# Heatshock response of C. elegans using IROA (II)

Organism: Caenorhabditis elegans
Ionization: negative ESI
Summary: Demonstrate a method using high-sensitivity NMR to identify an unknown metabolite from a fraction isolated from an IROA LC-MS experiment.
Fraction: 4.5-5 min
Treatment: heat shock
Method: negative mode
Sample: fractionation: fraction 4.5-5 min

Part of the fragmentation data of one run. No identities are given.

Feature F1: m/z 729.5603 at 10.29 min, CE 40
m/z: 279.232,280.236,281.247,282.251,78.959,140.012,283.257,267.233
INTENSITY: 100,88,87,56,54,31,21,18

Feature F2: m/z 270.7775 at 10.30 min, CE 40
m/z: 126.905,270.777,268.778
INTENSITY: 100,30,5

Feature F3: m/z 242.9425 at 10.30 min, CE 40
m/z: 146.961,174.956,118.966,59.014
INTENSITY: 100,17,8,4

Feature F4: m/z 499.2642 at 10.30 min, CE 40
m/z: 298.305,297.300,299.308,78.959,296.294,59.014,140.012,303.231,214.048,156.006,112.985,295.287,152.996,196.037,142.018,258.231,68.996,298.271
INTENSITY: 100,87,67,62,33,33,22,15,14,7,7,7,6,6,5,5,4,4

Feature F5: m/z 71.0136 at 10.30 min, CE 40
m/z: 71.014,68.995,53.003,68.999,54.006
INTENSITY: 100,6,2,1,1

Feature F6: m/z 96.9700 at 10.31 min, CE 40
m/z: 78.959,96.970
INTENSITY: 100,19

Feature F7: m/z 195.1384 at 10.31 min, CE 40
m/z: 195.138,126.905,181.001,68.996,112.986,135.009,124.077,130.992,128.011,109.066,133.961,53.937
INTENSITY: 100,83,72,34,33,17,11,10,10,8,7,7

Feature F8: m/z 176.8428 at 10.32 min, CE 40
m/z: 176.843,146.961,118.966
INTENSITY: 100,78,35

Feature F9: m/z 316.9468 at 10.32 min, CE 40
m/z: 112.986
INTENSITY: 100

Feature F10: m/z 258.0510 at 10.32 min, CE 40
m/z: 258.051,228.054,198.055,126.905,102.949,59.014,112.986,146.937,199.057,227.047,161.870,152.162
INTENSITY: 100,20,20,9,3,3,3,2,2,2,2,1

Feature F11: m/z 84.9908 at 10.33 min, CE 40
m/z: 83.025,84.991,82.954,77.255,79.526,68.652,62.587
INTENSITY: 100,53,36,28,24,22,20

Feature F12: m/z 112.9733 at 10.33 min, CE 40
m/z: 68.996
INTENSITY: 100
